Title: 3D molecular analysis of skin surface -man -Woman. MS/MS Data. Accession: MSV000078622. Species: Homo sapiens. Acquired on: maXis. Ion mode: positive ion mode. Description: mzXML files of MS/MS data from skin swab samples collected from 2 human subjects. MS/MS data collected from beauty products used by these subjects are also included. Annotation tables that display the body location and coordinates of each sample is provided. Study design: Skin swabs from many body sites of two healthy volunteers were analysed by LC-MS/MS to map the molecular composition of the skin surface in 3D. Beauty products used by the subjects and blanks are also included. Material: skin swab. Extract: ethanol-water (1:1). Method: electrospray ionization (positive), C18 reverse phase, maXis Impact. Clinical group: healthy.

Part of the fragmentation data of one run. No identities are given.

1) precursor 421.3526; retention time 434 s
• '113.072': 71
• '143.069': 71
• '175.011': 100
• '193.081': 75
• '197.056': 85
• '207.078': 64
• '227.199': 89
• '240.152': 84
• '259.173': 65
• '287.209': 80
• '295.254': 64
• '302.254': 91
• '307.295': 69
• '322.019': 85
• '333.101': 80
• '353.266': 62
• '360.987': 60
• '381.192': 85
• '383.212': 98
• '402.240': 71
• '403.330': 67
• '419.273': 91

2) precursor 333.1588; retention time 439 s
• '102.965': 26
• '111.119': 58
• '137.133': 58
• '163.145': 65
• '177.161': 46
• '239.224': 42
• '240.241': 30
• '242.979': 63
• '261.121': 45
• '266.942': 17
• '285.922': 44
• '290.215': 51
• '293.178': 61
• '305.265': 37
• '313.271': 100
• '314.143': 40
• '316.260': 42
• '316.883': 43
• '331.096': 31

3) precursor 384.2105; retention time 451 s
• '97.066': 26
• '131.125': 26
• '176.121': 25
• '194.034': 31
• '228.079': 27
• '232.082': 34
• '245.155': 23
• '249.085': 24
• '253.020': 25
• '272.070': 100
• '273.067': 30
• '299.228': 31
• '311.177': 24
• '323.220': 23
• '328.087': 23
• '330.152': 22
• '338.349': 23
• '353.102': 35
• '357.130': 32
• '366.384': 29
• '368.379': 33
• '381.216': 29

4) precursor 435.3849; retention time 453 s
• '110.865': 32
• '133.083': 49
• '151.101': 28
• '177.114': 34
• '190.137': 28
• '191.082': 42
• '196.127': 26
• '209.192': 28
• '239.148': 100
• '241.131': 26
• '283.264': 33
• '284.239': 41
• '287.347': 28
• '315.680': 31
• '341.304': 28
• '345.658': 34
• '391.343': 25
• '394.317': 27
• '415.339': 56
• '416.335': 28
• '417.345': 30
• '433.275': 24

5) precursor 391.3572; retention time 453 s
• '113.134': 17
• '133.084': 64
• '134.093': 18
• '141.167': 16
• '149.029': 18
• '151.098': 17
• '164.881': 16
• '177.107': 25
• '178.118': 17
• '195.120': 81
• '195.147': 17
• '196.125': 38
• '197.123': 19
• '242.260': 17
• '285.276': 23
• '299.183': 27
• '313.308': 17
• '317.138': 22
• '344.970': 17
• '388.394': 36
• '388.454': 16
• '389.395': 100

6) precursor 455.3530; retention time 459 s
• '95.086': 62
• '98.896': 59
• '176.114': 66
• '207.170': 81
• '225.978': 53
• '232.125': 54
• '237.097': 53
• '263.271': 81
• '301.850': 68
• '338.145': 54
• '350.843': 66
• '364.015': 54
• '380.941': 58
• '381.271': 63
• '397.228': 65
• '413.187': 100
• '446.318': 66
• '452.802': 59
• '453.223': 57
• '453.318': 99
• '453.378': 55
• '453.804': 73

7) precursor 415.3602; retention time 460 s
• '115.036': 35
• '171.898': 22
• '241.001': 20
• '254.206': 34
• '264.843': 19
• '267.266': 25
• '269.272': 24
• '305.210': 24
• '329.256': 28
• '331.177': 20
• '334.120': 32
• '339.291': 29
• '349.235': 29
• '350.057': 43
• '353.267': 29
• '371.300': 22
• '375.203': 33
• '393.188': 24
• '396.419': 19
• '413.190': 22
• '413.228': 34
• '413.321': 100

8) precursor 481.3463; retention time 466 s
• '86.869': 58
• '145.016': 62
• '147.094': 62
• '249.104': 57
• '260.219': 65
• '271.271': 73
• '299.118': 66
• '313.298': 57
• '316.232': 77
• '333.208': 58
• '370.790': 60
• '405.460': 66
• '412.218': 60
• '425.340': 83
• '455.934': 60
• '463.444': 60
• '478.961': 84
• '479.118': 91
• '479.235': 73
• '479.270': 68
• '479.527': 100
• '479.776': 83

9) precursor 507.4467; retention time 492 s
• '133.091': 40
• '159.116': 20
• '175.095': 24
• '177.112': 21
• '210.108': 22
• '221.139': 21
• '222.143': 22
• '225.257': 20
• '239.146': 34
• '251.194': 22
• '266.130': 20
• '272.198': 43
• '283.175': 21
• '284.185': 28
• '294.216': 20
• '375.201': 33
• '377.215': 23
• '419.225': 30
• '419.370': 37
• '477.263': 29
• '505.346': 100
• '505.825': 28

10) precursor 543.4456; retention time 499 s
• '190.120': 55
• '221.141': 99
• '233.190': 47
• '246.051': 57
• '261.213': 71
• '262.090': 55
• '265.157': 47
• '323.733': 69
• '338.741': 49
• '353.218': 65
• '353.427': 49
• '364.292': 50
• '465.799': 64
• '481.307': 60
• '500.678': 62
• '502.679': 53
• '505.566': 52
• '529.318': 49
• '540.356': 100
• '541.294': 59
• '541.414': 51
• '541.910': 48

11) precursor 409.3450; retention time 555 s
• '95.900': 49
• '103.088': 63
• '135.052': 63
• '137.049': 75
• '164.201': 54
• '166.148': 68
• '224.142': 63
• '271.072': 100
• '274.151': 85
• '295.044': 71
• '307.013': 63
• '321.190': 59
• '323.900': 50
• '325.054': 56
• '335.402': 59
• '347.303': 65
• '376.357': 57
• '376.384': 62
• '389.188': 60
• '404.892': 53
• '407.360': 71
• '407.473': 56

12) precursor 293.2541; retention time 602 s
• '96.076': 12
• '102.092': 18
• '142.126': 19
• '158.964': 36
• '160.064': 22
• '160.132': 100
• '161.135': 18
• '181.888': 16
• '226.941': 15
• '289.314': 4
